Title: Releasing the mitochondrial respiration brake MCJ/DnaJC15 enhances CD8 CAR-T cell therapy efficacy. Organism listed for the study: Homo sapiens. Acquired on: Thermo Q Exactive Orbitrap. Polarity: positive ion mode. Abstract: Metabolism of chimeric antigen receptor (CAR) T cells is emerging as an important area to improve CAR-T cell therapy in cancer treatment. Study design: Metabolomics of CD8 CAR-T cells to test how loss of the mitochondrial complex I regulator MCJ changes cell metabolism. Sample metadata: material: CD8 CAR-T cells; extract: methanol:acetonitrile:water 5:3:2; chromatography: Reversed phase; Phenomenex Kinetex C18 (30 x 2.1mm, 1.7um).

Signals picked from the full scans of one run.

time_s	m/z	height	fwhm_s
12	370.839	4.8e5	4
13	118.086	4.6e6	4
13	150.055	5.1e6	2
13	293.098	6.8e5	4
13	136.062	4.5e5	2
13	146.092	3.5e5	1
13	217.129	3.2e5	1
13	418.193	3.0e5	2
13	348.070	5.1e6	1
13	168.065	4.9e6	1
13	158.118	1.7e6	1
13	204.123	1.2e6	1
13	664.116	6.2e5	1
13	112.050	3.9e5	1
13	370.052	3.6e5	1
13	262.128	3.3e5	1
13	170.096	2.9e5	31
13	122.060	2.5e5	1
14	150.057	1.3e7	1
14	123.055	1.1e7	1
14	308.091	3.3e6	1
14	133.032	3.1e6	1
14	183.076	1.6e6	1
14	104.053	1.1e6	1
14	200.103	1.1e6	1
14	348.857	8.0e5	4
14	193.930	7.6e5	18
14	169.036	7.2e5	1
14	166.053	5.2e5	2
14	268.891	4.1e5	5
14	332.933	3.6e5	5
14	330.073	3.5e5	1
14	155.082	2.6e5	1
14	250.880	2.6e5	4
14	222.085	2.2e5	1
14	389.884	2.1e5	5
14	102.128	1.9e7	2
14	137.046	1.5e7	1
14	98.984	1.9e6	5
14	148.043	1.1e6	2
14	291.907	7.4e5	5
14	357.160	2.7e5	2
14	229.155	3.0e5	1
15	130.050	1.6e7	1
15	202.180	1.3e6	1
15	84.044	8.3e5	1
15	121.040	6.8e5	2
15	170.081	3.5e5	1
15	152.032	3.2e5	1
15	379.923	3.0e5	1
15	156.077	2.3e5	1
15	259.092	2.2e5	1
15	266.113	1.1e6	1
15	260.124	6.2e5	2
15	613.159	4.7e5	1
15	153.041	4.3e5	1
15	307.083	2.6e5	1
16	119.049	1.2e6	1
16	204.134	6.1e5	1
16	118.123	4.4e5	1
16	118.065	3.4e5	1
16	91.054	2.2e5	1
16	223.064	2.1e5	20
16	182.081	2.7e7	1
16	165.055	1.1e7	1
16	136.076	7.7e6	1
16	147.044	1.8e6	1
16	123.044	1.6e6	1
16	204.063	1.1e6	1
16	290.123	8.3e5	1
16	431.954	4.0e5	1
16	333.977	3.4e5	1
16	268.104	2.2e5	1
16	198.087	4.6e6	1
16	297.057	2.7e6	1
16	138.066	5.3e5	1
16	319.039	2.8e5	1
17	132.102	3.8e7	2
17	86.096	1.3e7	1
17	137.046	1.7e6	2
17	381.975	6.3e5	1
17	276.144	5.8e5	1
17	283.998	5.5e5	2
17	294.154	3.7e5	2
17	154.084	2.9e5	2
17	353.092	2.3e5	1
17	415.092	2.3e5	1
17	403.957	2.3e5	1
17	152.057	3.5e5	1
17	263.024	2.0e5	2
17	218.139	1.5e6	2
17	151.097	8.8e5	1
17	205.064	3.3e5	1
17	194.118	2.3e5	4
18	173.078	5.5e5	1
18	130.086	3.8e5	2
18	229.907	3.3e5	13
18	211.941	2.9e5	17
18	195.968	2.0e5	16
19	149.023	7.4e6	23
19	239.175	4.1e5	1
19	310.128	2.2e5	1
19	166.086	4.8e7	1
19	120.081	3.1e7	1
19	103.054	1.6e6	1
19	118.065	1.2e6	1
19	149.060	1.1e6	1
19	250.038	2.2e5	1
20	195.123	2.7e6	2
20	240.180	5.1e5	2
20	217.105	4.5e5	2
20	100.076	6.9e5	20
20	467.694	5.1e5	1
20	206.139	3.6e5	1
20	329.029	3.3e5	1
20	458.689	3.1e5	1
20	220.118	1.7e7	2
20	202.107	1.6e6	2
20	242.100	1.0e6	2
20	184.097	8.7e5	2
21	302.196	1.7e6	2
22	232.154	6.4e5	2
22	157.083	3.7e5	2
22	239.149	1.7e6	2
22	234.956	1.3e6	15
22	218.984	6.4e5	12
22	243.183	4.7e5	2
22	174.953	3.4e5	16
22	284.207	3.3e5	2
22	298.097	2.5e5	1
23	410.120	2.0e5	1
24	188.070	1.4e7	1
24	205.097	6.8e6	1
24	146.060	1.9e6	1
24	144.081	1.6e6	1
24	118.065	1.0e6	1
24	227.079	6.3e5	1
24	170.060	5.9e5	1
24	159.092	4.6e5	1
24	132.081	2.2e5	1
25	335.106	1.1e7	1
25	279.159	2.2e6	23
25	172.956	1.1e6	17
25	150.027	6.4e5	23
26	88.076	2.0e5	29
27	113.107	4.1e5	20
28	295.094	2.2e5	2
28	442.147	2.1e5	5
28	114.091	5.4e6	2
29	283.175	5.8e5	2
29	300.202	3.2e5	2
29	227.175	2.8e5	2
29	324.217	9.9e5	17
29	163.133	3.9e5	24
30	159.969	3.1e5	14
31	130.159	2.3e6	1
31	344.228	9.0e5	2
31	327.201	5.5e5	2
31	709.935	3.1e5	2
31	710.078	2.4e5	2
31	316.212	8.7e5	2
31	246.170	4.7e5	2
31	300.199	2.7e5	2
31	183.102	2.4e5	2
31	178.086	1.6e6	1
31	388.254	1.2e6	1
31	125.986	4.6e5	19
31	301.141	4.3e5	18
31	190.050	4.3e5	20
31	377.145	3.5e5	1
32	335.106	1.6e8	1
32	357.088	8.7e6	1
32	476.306	1.7e6	1
32	432.280	1.3e6	1
32	379.070	6.1e5	1
32	353.116	5.5e5	1
32	263.102	4.4e5	1
32	391.284	3.9e5	23
32	215.125	3.7e5	1
32	419.058	3.5e5	1
32	403.232	3.2e5	2
32	436.342	3.0e5	16
32	238.201	2.2e5	1
32	520.333	1.7e6	1
32	435.031	8.3e5	1
32	604.354	7.3e5	1
32	210.135	3.8e5	1
32	180.102	3.0e5	2
32	608.385	1.6e6	1
32	564.359	1.5e6	1
32	652.411	1.2e6	1
32	692.406	7.3e5	1
32	540.330	6.4e5	1
32	736.433	5.2e5	1
32	518.317	4.3e5	1
32	368.720	4.3e5	1
32	453.343	4.2e5	1
32	377.233	4.0e5	1
33	650.396	1.2e6	1
33	628.383	1.1e6	1
